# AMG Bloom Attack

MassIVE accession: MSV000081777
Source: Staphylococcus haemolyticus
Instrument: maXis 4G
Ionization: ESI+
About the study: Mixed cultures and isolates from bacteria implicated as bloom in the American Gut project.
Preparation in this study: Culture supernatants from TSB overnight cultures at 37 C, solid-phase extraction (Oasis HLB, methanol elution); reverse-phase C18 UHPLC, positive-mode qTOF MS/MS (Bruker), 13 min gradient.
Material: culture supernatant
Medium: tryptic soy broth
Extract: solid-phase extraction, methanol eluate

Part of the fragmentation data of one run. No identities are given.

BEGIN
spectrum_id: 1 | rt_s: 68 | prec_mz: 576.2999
314.1718	10000
576.2969	7119
217.1188	3306
419.7196	3035
266.1251	2927
110.0699	2783
235.1188	2183
315.1722	2104
245.1276	2073
428.2146	2057
331.1608	2019
155.0925	1888
120.0799	1879
420.2221	1631
END

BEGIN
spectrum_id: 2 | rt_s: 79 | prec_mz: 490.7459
360.6875	10000
361.1891	4048
116.0697	1229
110.0701	1026
244.1296	968
129.1016	862
361.6905	856
341.1814	701
488.2505	611
245.1288	599
261.1236	497
217.1325	456
120.0803	436
END

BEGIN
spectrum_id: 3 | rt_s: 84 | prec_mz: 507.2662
507.2651	10000
261.1234	3955
110.0698	3286
244.1651	2793
215.1389	2190
245.1852	1951
136.0756	1672
129.1021	1376
338.8459	1164
266.1615	1033
84.0793	941
86.0942	869
292.1294	767
147.1115	635
END

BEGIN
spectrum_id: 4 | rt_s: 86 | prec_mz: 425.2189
338.8481	10000
110.0703	4468
244.1655	3987
261.1236	3936
339.1812	3730
229.1546	2057
129.1007	1957
84.0801	1539
147.1124	1334
371.6895	1193
240.1245	1052
385.6875	1039
324.6623	930
226.1292	882
END

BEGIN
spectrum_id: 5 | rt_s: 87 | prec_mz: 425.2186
338.8476	10000
244.1664	3904
261.1236	3108
110.0708	2988
339.1808	2812
324.6618	1953
84.0806	1378
129.1014	1233
229.1553	1221
325.1638	975
371.6887	947
136.0759	925
240.1271	884
312.1531	869
END

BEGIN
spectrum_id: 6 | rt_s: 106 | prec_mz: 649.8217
314.1718	10000
649.8215	8550
217.1180	3274
221.1042	2042
285.1030	2032
315.1755	1797
493.2368	1697
235.1206	1626
413.1631	1405
349.1651	1104
541.7651	1104
266.1251	862
363.1808	853
193.1104	817
END

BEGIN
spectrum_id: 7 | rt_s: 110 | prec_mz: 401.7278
244.1296	10000
147.0762	2837
84.0799	2754
299.2084	2224
227.1029	1649
136.0750	1608
396.2617	1104
129.1015	1082
245.1316	977
130.0493	963
261.1235	820
281.1980	715
399.2715	690
181.1334	588
END

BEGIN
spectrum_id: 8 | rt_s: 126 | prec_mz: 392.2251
183.1521	10000
211.1479	6880
392.2252	3250
86.0972	1844
295.1709	1720
184.1553	963
212.1501	626
136.0773	434
110.0710	425
END

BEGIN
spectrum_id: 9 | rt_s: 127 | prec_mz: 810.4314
810.4313	10000
136.0777	3650
244.1343	2278
567.3049	2235
129.1041	1965
181.1013	1547
292.1350	1059
568.3073	698
147.0792	681
240.1398	599
649.8309	557
84.0817	515
239.1551	427
245.1364	406
END

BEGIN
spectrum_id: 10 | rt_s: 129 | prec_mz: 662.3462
662.3463	10000
249.1058	6323
244.1363	5913
306.1292	5405
221.1100	5020
419.2172	2192
176.0873	2040
147.0803	1593
391.2216	1259
250.1086	975
223.0893	924
307.1322	813
278.1346	788
222.1129	752
END

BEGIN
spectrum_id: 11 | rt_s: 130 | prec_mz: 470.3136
470.3135	10000
357.2256	4534
302.1814	3433
211.1517	3115
183.1552	2981
339.2505	2397
147.0809	2307
169.1392	2168
86.0984	2069
367.2466	1746
155.0863	1436
359.2048	1227
260.1686	1160
324.2397	1129
END

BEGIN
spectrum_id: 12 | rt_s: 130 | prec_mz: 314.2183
201.1305	10000
197.1348	3230
155.1224	2620
112.1151	2350
314.2182	2117
169.1387	1779
86.0985	1583
202.1335	1102
98.0989	817
141.1430	496
198.1394	467
195.1190	423
139.1267	414
END

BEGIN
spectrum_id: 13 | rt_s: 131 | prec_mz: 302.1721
197.1364	10000
244.1388	8530
136.0797	8130
130.0543	7280
84.0464	6187
227.1117	3799
233.1377	3621
169.1400	3606
147.0814	3076
261.1325	3015
215.1367	2045
98.0630	1458
245.1412	1350
198.1390	1137
END

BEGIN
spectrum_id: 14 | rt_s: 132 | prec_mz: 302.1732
197.1365	10000
136.0808	7568
244.1384	7432
84.0469	6699
130.0542	6333
233.1380	4834
227.1119	3887
86.0987	3135
169.1401	3020
261.1335	2832
147.0817	2338
84.0829	2173
129.1069	2054
215.1369	1986
END

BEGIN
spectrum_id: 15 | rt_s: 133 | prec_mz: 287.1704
116.0737	10000
214.1368	6079
142.1017	3936
186.1408	1932
169.1133	1499
120.0842	1455
112.0902	1328
127.0900	1265
155.0864	700
197.1095	617
117.0762	577
215.1391	557
156.0990	535
157.1127	490
END

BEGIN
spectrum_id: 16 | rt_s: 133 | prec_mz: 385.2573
155.0862	10000
127.0899	6284
268.1745	4121
240.1785	2998
86.0983	2142
385.2568	1799
215.1461	1353
314.6612	854
110.0739	732
156.0890	701
183.1550	643
328.2350	617
272.1689	562
231.1785	540
END

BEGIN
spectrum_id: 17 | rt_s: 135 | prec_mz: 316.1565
272.1271	10000
229.1483	4089
129.0977	2898
188.0885	2357
104.0493	2113
84.0409	2008
86.0925	1870
130.0457	1737
120.0766	1582
200.1446	1527
112.0829	1174
227.1044	1161
84.0775	1146
213.0791	1142
END

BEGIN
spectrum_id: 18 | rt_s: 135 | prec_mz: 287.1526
116.0665	10000
214.1241	5542
142.0930	2930
120.0761	1860
186.1283	1840
112.0819	1741
127.0824	1454
169.1031	1331
86.0922	1144
117.0700	1024
155.0759	848
110.0673	744
156.0847	573
84.0761	569
END

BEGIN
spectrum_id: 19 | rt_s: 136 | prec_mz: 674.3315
244.1221	10000
504.2311	5654
147.0715	2000
674.3313	1924
505.2336	1630
233.1217	1583
245.1248	1092
261.1154	761
130.0449	726
143.1131	555
136.0711	533
227.0956	506
268.1576	479
431.2157	443
END

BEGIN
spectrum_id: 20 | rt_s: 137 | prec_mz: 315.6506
129.0950	10000
84.0392	6064
120.0736	5352
130.0419	4766
84.0759	3689
240.1210	2263
86.0903	2191
272.1211	2168
102.0485	1873
222.1122	1342
147.0692	1146
227.0945	954
229.1417	922
244.1148	914
END

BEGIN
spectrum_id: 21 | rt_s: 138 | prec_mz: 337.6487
244.1071	10000
143.1045	7510
147.0626	2454
130.0376	1754
233.1064	1692
171.0972	1608
261.1002	1183
227.0811	1086
136.0618	1083
84.0360	1043
245.1103	967
144.1067	598
268.1409	442
END

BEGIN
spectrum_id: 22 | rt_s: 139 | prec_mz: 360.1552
229.1291	10000
360.1555	3804
217.1091	2482
200.1171	1708
245.1013	1685
230.1310	1616
104.0401	1537
86.0857	1365
229.0755	1288
120.0671	1254
116.0567	1187
201.0829	1140
128.0914	762
263.1098	599
END

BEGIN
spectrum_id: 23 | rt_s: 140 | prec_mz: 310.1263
244.1331	10000
104.0385	8276
120.0644	2300
84.0683	1793
129.0841	1667
245.0999	1616
147.0927	1509
245.1298	1423
217.1051	1315
116.0557	1161
286.1284	971
226.1260	941
130.0692	751
86.0845	589
END

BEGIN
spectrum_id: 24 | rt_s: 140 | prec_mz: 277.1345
211.1160	10000
86.0839	9263
244.0963	7349
130.0326	6763
84.0324	5537
183.1254	4685
227.0715	3945
169.1109	3367
147.0566	1990
197.1019	1823
212.1190	1604
84.0689	1555
190.1138	1085
245.1022	1017
END

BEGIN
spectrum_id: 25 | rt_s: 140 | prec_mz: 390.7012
244.0971	10000
84.0685	3738
147.0564	2275
129.0840	1906
183.1252	1309
86.0837	1141
130.0325	1092
341.2096	1078
227.0714	986
245.1002	954
197.1383	671
211.1160	600
341.1732	582
181.1091	565
END

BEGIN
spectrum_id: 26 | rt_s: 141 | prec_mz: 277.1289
120.0617	10000
211.1118	2505
86.0821	2389
244.0925	2045
130.0294	1631
84.0309	1110
169.1076	986
227.0685	982
183.1230	967
121.0642	750
147.0534	587
197.0981	529
END

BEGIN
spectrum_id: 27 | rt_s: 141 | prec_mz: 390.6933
244.0918	10000
84.0669	3596
147.0535	2798
129.0818	1758
227.0688	1378
245.0938	1279
86.0825	1271
183.1217	1243
341.2031	1171
275.1081	1102
219.1265	1057
130.0303	856
247.1177	738
181.1055	737
END

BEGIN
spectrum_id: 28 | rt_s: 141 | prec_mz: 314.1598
201.0924	10000
86.0816	3560
197.0978	3369
155.0944	2852
112.0945	2808
314.1597	2201
169.1082	1736
116.0517	1170
120.0619	1141
157.1094	1106
166.0710	866
202.0966	834
129.0820	529
84.0309	504
END

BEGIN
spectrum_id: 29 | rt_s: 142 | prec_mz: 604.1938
604.1935	10000
489.1493	3413
136.0513	3130
169.1040	2446
227.0634	1848
261.0776	1521
197.0940	1484
233.0881	1428
116.0495	1011
360.1301	898
490.1539	898
441.1573	897
326.1138	717
244.0863	498
END

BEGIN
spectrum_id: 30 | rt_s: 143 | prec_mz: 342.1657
229.1056	10000
342.1663	2225
86.0772	1458
183.1093	1216
230.1081	1114
211.0988	1100
END

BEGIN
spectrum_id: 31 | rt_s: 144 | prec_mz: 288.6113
110.0446	10000
116.0426	7847
251.0913	4619
223.1028	4031
178.0919	2617
86.0752	2549
252.0939	750
224.1052	533
111.0469	529
117.0453	528
161.0711	459
END

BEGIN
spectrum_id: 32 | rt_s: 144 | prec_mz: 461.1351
229.1008	10000
251.0920	1880
110.0444	1489
205.0520	1442
230.1033	1076
157.0597	931
223.1029	809
233.0407	486
178.0917	423
END

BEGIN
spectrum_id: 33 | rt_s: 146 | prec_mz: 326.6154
244.0621	10000
185.1137	4185
86.0719	3098
147.0354	2257
169.0864	2222
213.1011	1837
197.0744	1627
227.0405	1605
310.1275	1532
130.0133	1445
245.0647	1023
84.0197	623
191.0937	523
END

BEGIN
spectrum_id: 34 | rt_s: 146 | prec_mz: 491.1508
229.0920	10000
136.0377	2935
230.0946	1508
235.0796	1320
263.0668	676
489.1362	457
END

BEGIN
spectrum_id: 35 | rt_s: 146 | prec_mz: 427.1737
215.0797	10000
195.0589	1571
128.0713	1289
216.0827	1042
272.0859	1004
213.0645	934
86.0718	770
211.0861	608
185.1127	605
425.1595	498
314.0858	478
167.0718	436
213.1006	423
310.1265	422
END

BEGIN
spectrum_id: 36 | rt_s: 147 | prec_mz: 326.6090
244.0567	10000
185.1097	4314
86.0698	3386
147.0326	2421
169.0832	2249
213.0974	1639
310.1201	1544
197.0702	1388
227.0347	1272
130.0103	1259
245.0603	1018
128.0685	812
84.0185	681
116.0359	635
END

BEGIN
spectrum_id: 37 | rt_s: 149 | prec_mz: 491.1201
229.0774	10000
136.0290	2920
344.0659	1967
230.0805	1326
120.0395	1040
235.0652	1038
245.0452	753
263.0518	727
217.0601	684
229.0447	632
374.0450	552
227.0254	476
199.0414	404
END

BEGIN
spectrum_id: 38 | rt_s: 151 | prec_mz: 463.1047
86.0610	10000
118.0380	3977
129.0497	3499
226.0280	3225
231.0782	2507
102.0128	1691
198.0464	1357
84.0461	1348
339.0681	1257
228.0786	1145
348.0697	1143
84.0096	1082
453.1018	1043
197.0495	946
END

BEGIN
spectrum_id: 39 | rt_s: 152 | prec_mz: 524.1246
312.0611	10000
197.0457	9658
169.0622	6133
310.0826	3706
116.0212	3296
409.1111	2837
213.0706	2045
136.0179	1711
185.0867	1707
261.0144	1531
120.0294	1476
408.0215	1428
313.0641	1403
263.0290	1342
END

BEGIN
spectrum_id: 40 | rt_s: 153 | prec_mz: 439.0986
211.0513	10000
439.0982	8931
324.0855	6025
183.0684	5830
86.0578	3982
229.0540	3789
326.0643	3162
116.0186	2465
325.0882	1015
212.0537	938
184.0710	612
98.0161	550
327.0676	411
END

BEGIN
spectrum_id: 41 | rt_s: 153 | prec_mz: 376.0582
229.0540	10000
120.0272	4380
376.0563	3076
245.0211	1875
217.0369	1710
230.0574	962
86.0570	750
185.0833	612
110.0221	588
116.0178	472
END

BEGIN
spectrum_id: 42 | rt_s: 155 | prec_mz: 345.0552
110.0175	10000
251.0294	7627
229.0450	6709
223.0478	5015
116.0138	3335
178.0477	3066
86.0539	2593
252.0312	996
183.0616	771
230.0473	750
137.9993	723
165.9803	655
234.0119	650
217.0450	625
END

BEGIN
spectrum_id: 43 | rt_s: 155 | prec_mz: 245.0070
245.0071	10000
120.0205	3655
153.9966	2007
217.0257	670
98.0101	459
172.0251	341
121.0226	188
152.9893	182
END

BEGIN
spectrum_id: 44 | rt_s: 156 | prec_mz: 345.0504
110.0157	10000
251.0256	8047
229.0410	6157
223.0441	5371
178.0456	3467
116.0122	3074
86.0529	2778
252.0279	888
230.0449	805
165.9792	775
217.0402	740
183.0576	735
111.0183	666
137.9972	646
END

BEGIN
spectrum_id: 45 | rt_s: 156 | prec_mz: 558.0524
360.0138	10000
263.0089	2844
361.0161	2220
264.0109	461
END

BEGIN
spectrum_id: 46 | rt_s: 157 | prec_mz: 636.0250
376.0011	10000
260.9943	5474
233.0132	4958
120.0207	3276
377.0039	2155
136.0080	2152
358.0358	1432
116.0124	1219
233.0503	1168
278.9969	1029
521.0173	978
636.0240	900
261.9969	877
261.0296	775
END

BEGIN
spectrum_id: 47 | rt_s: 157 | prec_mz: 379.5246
118.0281	10000
344.0151	7637
217.0280	7417
245.0098	7334
226.9928	6279
143.0473	5288
171.0303	4807
268.0372	4458
102.0045	3599
120.0224	2949
229.0072	2285
199.0108	2200
326.0143	1831
183.0235	1761
END

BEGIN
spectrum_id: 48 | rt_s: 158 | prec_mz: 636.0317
376.0048	10000
260.9971	5107
233.0155	4617
120.0215	3108
377.0080	2101
136.0085	1829
358.0396	1804
116.0138	1605
278.9987	1179
233.0503	1155
86.0541	1039
261.0308	982
636.0311	967
244.0088	902
END

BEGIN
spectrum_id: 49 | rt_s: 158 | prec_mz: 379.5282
217.0302	10000
118.0297	9771
344.0195	8438
143.0495	6162
226.9950	5996
245.0122	5889
102.0054	5151
171.0319	4958
229.0101	3425
120.0236	3323
244.0127	3137
268.0362	3093
199.0102	2449
84.0034	2443
END

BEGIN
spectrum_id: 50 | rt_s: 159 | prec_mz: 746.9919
746.9905	10000
215.0382	2603
244.0521	2297
226.0136	1925
340.0030	1693
231.9558	1348
653.0559	1163
229.0479	1151
147.0431	928
173.0469	776
198.0309	759
183.0645	702
86.0546	632
217.0306	626
END

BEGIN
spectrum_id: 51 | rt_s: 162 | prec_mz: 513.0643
245.0072	10000
171.0746	2781
120.0276	1688
199.0574	1575
217.0389	1278
246.0098	1185
455.0678	1100
342.0326	1056
227.0034	776
195.0276	733
84.0068	700
86.0581	519
125.9994	483
292.0395	459
END

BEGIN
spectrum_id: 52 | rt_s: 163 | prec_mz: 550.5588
230.0159	10000
136.0174	2979
365.0634	1860
155.0153	1833
235.0434	1808
217.0407	1432
337.0795	1294
212.9966	1105
231.0155	1078
245.0239	996
263.0271	892
183.0714	892
120.0288	740
127.0324	667
END

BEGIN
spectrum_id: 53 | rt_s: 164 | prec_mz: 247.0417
120.0294	10000
247.0411	9814
174.0542	4753
219.0571	3398
121.0342	1503
112.9858	1392
202.0404	1293
156.0222	875
103.0093	652
175.0610	652
245.0285	628
145.0191	554
174.0261	517
93.0299	505
END

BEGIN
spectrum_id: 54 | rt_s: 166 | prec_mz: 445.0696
136.0215	10000
235.0512	6187
229.0644	5815
383.0781	5405
399.0454	2795
245.0320	2192
217.0473	2153
155.0204	1860
263.0354	1699
286.0642	1337
127.0353	1124
137.0236	1008
120.0322	1003
384.0811	961
END

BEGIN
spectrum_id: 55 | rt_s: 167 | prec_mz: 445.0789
136.0243	10000
235.0560	6655
229.0692	6240
383.0857	6157
399.0551	3213
245.0354	2384
217.0510	2377
155.0228	1989
263.0399	1941
120.0355	1422
384.0907	1355
286.0718	1113
230.0704	1015
86.0635	837
END

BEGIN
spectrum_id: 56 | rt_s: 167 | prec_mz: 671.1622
473.0996	10000
474.1013	2854
217.0530	1903
120.0351	1278
279.0652	1168
245.0365	1020
376.0837	1005
671.1597	751
475.1057	457
END

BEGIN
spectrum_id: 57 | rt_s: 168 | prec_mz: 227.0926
227.0924	10000
86.0643	5410
199.1076	1991
154.1036	1802
182.0891	1434
114.0503	731
87.0650	321
98.0605	267
200.1109	224
END

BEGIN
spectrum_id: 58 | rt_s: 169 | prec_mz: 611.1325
245.0269	10000
287.0492	2211
174.0041	2061
197.0589	1709
169.0736	1510
583.1183	1334
246.0298	1202
296.0919	1109
86.0650	1087
395.1257	968
259.0643	807
101.0349	612
120.0381	558
295.0863	523
END

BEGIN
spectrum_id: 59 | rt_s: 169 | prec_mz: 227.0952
227.0960	10000
86.0647	5503
182.0905	1268
114.0506	1055
199.1109	1033
154.1052	596
183.0269	418
98.0616	414
87.0646	254
END

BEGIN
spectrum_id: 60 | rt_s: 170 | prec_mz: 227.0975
227.0974	10000
86.0656	3831
182.0910	1431
114.0510	1312
199.1131	726
154.1084	714
98.0606	459
87.0686	255
113.0217	157
END

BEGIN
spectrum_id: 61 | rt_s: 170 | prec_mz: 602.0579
360.0672	10000
217.0591	7637
340.0164	6768
116.0295	4612
245.0434	4214
459.0495	4185
487.0348	3184
167.0247	2349
361.0706	1785
120.0385	1750
263.0493	1512
341.0173	1136
602.0596	1097
229.0771	1085
END

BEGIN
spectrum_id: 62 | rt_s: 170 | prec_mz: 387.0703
229.0183	10000
184.0123	7329
183.0279	6929
385.0453	2133
130.0172	1981
120.0367	1403
181.0176	1261
86.0656	1213
156.0250	1204
387.0726	1166
230.0202	1024
342.0622	797
129.0262	768
154.0157	749
END

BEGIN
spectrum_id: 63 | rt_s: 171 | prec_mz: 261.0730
120.0398	10000
261.0732	7480
86.0671	2499
233.0872	2013
188.0787	1289
216.0675	935
114.0508	789
121.0426	620
103.0188	576
105.0329	503
112.9960	491
END

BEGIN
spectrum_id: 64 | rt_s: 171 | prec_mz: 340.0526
340.0524	10000
234.0459	7798
212.0469	5464
116.0312	4502
167.9956	1509
107.0135	1442
185.0442	1418
86.0659	1399
235.0498	1099
325.0943	1075
213.0507	944
195.0260	780
233.0365	759
219.0265	743
END

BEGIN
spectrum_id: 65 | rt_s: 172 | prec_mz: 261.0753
120.0417	10000
261.0758	8296
233.0902	3611
188.0826	2390
86.0682	2189
170.0503	686
114.0560	646
220.0388	634
206.0293	594
103.0216	477
121.0408	451
234.0849	451
END

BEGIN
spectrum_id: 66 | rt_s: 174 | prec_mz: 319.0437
273.0525	10000
178.0067	8457
319.0446	5630
205.0097	3606
205.9941	3489
274.0583	1862
160.0038	1707
179.0094	1214
187.9878	1126
132.0125	978
187.0084	633
255.0503	626
304.0181	544
136.0086	486
END

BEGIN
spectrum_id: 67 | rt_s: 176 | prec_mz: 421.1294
207.0562	10000
151.0812	7720
215.0802	7515
179.0694	1573
208.0589	1294
152.0838	938
216.0813	574
169.0891	411
END

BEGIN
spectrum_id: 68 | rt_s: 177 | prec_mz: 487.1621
215.0825	10000
273.0877	4436
374.1104	4170
132.0445	3806
487.1632	3550
188.0938	3491
116.0391	1758
245.0991	1732
229.0743	1609
120.0494	1593
216.0864	1198
229.0941	1154
105.0430	871
375.1099	850
END

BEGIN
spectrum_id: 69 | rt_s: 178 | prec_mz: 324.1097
324.1100	10000
179.0720	3340
207.0608	2957
151.0840	1482
137.0360	1221
151.0479	613
150.0399	532
178.0279	361
208.0638	340
180.0764	317
138.0422	290
167.0736	273
121.0448	272
152.0547	268
END

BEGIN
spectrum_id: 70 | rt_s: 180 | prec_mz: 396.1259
223.0941	10000
279.0714	6543
212.0708	4695
194.0745	3667
154.0882	3357
229.1044	3311
396.1251	3037
269.0893	2732
251.0822	2131
353.1170	1875
185.0664	1375
325.1295	1372
224.0965	1355
350.1292	1167
END

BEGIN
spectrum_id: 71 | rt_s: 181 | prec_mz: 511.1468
255.0586	10000
227.0698	4934
283.0475	4104
130.0373	2715
229.1062	1898
256.0616	1437
380.0784	856
284.0504	848
228.0724	776
END

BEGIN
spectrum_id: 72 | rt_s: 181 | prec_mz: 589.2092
326.1382	10000
236.0882	3501
264.0785	2671
151.0171	2559
229.1060	2413
219.0661	2092
184.0359	1787
327.1402	1777
163.0148	1334
152.0014	836
319.0754	606
237.0793	507
86.0776	486
347.0657	467
END

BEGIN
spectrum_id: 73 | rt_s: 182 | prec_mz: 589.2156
326.1422	10000
236.0922	4607
184.0382	4343
229.1086	3313
264.0802	3296
151.0193	2776
219.0679	2717
327.1463	1626
163.0162	1503
347.0690	1344
245.0654	1020
86.0779	723
237.0785	701
133.9959	694
END

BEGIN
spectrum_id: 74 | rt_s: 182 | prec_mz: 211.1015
211.1012	10000
98.0378	974
86.0777	941
136.0644	579
154.0413	571
114.0647	475
127.0646	467
141.0703	443
135.0690	402
153.0345	386
155.0499	386
137.0721	290
194.0670	290
208.0155	290
END

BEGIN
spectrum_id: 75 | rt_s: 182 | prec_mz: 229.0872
229.0871	10000
108.0202	5967
148.0462	5967
181.0574	1265
94.0059	1190
138.0489	789
211.0622	685
195.0415	625
137.0418	580
169.0659	476
124.0704	461
130.0373	461
158.0582	387
135.9390	372
END

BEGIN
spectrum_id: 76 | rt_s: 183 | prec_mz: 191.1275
117.0682	10000
115.0905	3665
99.0549	1193
77.0402	1080
174.0533	994
158.0303	881
116.0923	739
173.1030	682
118.0720	625
148.0471	625
167.0380	568
105.0228	511
173.1184	511
172.9868	426
END

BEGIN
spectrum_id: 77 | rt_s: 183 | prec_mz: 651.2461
244.0822	10000
309.1217	1471
147.0480	1342
245.0858	1240
408.1707	714
229.1123	402
END

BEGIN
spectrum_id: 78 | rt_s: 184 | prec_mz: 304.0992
230.0395	10000
286.0909	4924
304.0998	4189
188.1072	2167
234.1048	1937
231.0418	1737
258.1007	1461
171.0366	932
287.0927	932
115.0343	890
186.0574	886
235.1093	637
132.0577	591
156.0494	556
END

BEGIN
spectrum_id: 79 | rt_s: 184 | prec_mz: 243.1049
243.1042	10000
225.0977	1885
121.0537	1750
134.0583	1299
122.0601	1157
152.0699	868
120.0585	727
213.0957	727
153.0709	572
123.0697	466
197.0903	409
171.0708	367
86.0797	360
197.0682	360
END

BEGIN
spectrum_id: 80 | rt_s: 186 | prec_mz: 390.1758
277.1096	10000
188.1125	8599
390.1759	6289
273.1149	3770
245.1263	2664
132.0586	2632
120.0606	1984
189.1157	1088
278.1122	878
231.1127	732
105.0504	695
133.0617	645
130.0455	479
156.0563	461
END

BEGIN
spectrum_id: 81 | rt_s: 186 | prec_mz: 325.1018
178.0573	10000
120.0605	3542
132.0588	2253
108.0264	1226
276.1275	731
117.0357	655
137.0498	651
179.0579	593
130.0437	531
116.0471	505
105.0515	465
323.0909	403
END

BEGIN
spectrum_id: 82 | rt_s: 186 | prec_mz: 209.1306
209.1306	10000
115.0920	7017
153.0781	6001
154.0466	2231
179.1284	2145
191.1303	2145
194.0877	1594
86.0803	1421
117.0689	1421
123.0706	1246
173.1296	1246
135.0675	1218
138.1046	1130
183.1195	1130
END

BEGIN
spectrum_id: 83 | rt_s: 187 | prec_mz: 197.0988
197.0979	10000
124.0938	1885
98.0446	1005
154.0463	756
101.0630	565
169.1090	517
153.1168	450
170.1126	431
168.0604	325
83.0351	268
149.0788	268
152.0838	249
178.0503	230
123.1004	220
END

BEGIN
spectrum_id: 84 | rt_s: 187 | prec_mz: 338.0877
320.0799	10000
274.0793	4509
268.0932	3291
260.0667	3242
338.0862	2795
321.0809	1982
130.0456	1925
305.0588	1438
116.0509	1422
128.0275	1088
146.0398	1080
171.0428	1056
120.0632	1040
118.0432	975
END

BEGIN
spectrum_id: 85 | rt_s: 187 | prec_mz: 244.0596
216.0694	10000
198.0597	5781
170.0679	3352
168.0558	2196
199.0624	1696
131.0265	925
105.0587	848
198.1208	848
217.0838	828
154.0443	790
180.0487	732
120.0596	713
98.0439	655
103.0348	616
END

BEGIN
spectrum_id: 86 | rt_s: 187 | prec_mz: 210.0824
182.0922	10000
164.0837	7773
108.0283	3887
136.0912	3364
98.0445	2166
126.0365	1904
80.0372	1874
86.0842	1827
137.0996	1552
146.0753	1475
122.0451	1351
154.0513	1213
153.0434	1044
114.0733	999
END

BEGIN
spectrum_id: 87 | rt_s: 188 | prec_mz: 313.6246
273.0962	10000
178.0359	9209
116.0534	7344
206.0270	5664
301.0869	5308
86.0832	1859
160.0273	1437
188.0180	1361
274.0981	1255
183.1242	848
132.0385	729
186.0730	671
205.0451	598
302.0842	580
END

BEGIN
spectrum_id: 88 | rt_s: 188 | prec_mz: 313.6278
273.0988	10000
178.0374	7231
116.0545	6997
301.0903	5210
206.0290	4866
86.0844	2032
274.1027	1287
160.0288	1285
188.0206	1032
302.0929	870
179.0401	642
117.0592	471
132.0375	466
207.0326	416
END

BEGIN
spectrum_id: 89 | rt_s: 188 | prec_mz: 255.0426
255.0432	10000
227.0520	9229
181.0518	7007
209.0430	2202
154.0447	2062
237.0353	1104
228.0548	916
182.0548	654
210.0460	620
155.0451	498
END

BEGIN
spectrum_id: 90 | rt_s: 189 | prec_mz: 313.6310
273.1014	10000
178.0392	8857
116.0558	6738
206.0310	5723
301.0933	5308
86.0849	1774
160.0312	1558
188.0228	1501
274.1050	1260
302.0975	923
179.0430	741
183.1275	589
186.0755	553
207.0319	492
END

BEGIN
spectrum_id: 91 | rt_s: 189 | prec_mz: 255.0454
227.0538	10000
255.0460	8911
181.0538	7002
154.0457	2903
209.0462	2177
237.0364	1448
228.0580	1132
182.0396	750
182.0538	735
179.0388	563
155.0491	461
180.0434	434
END
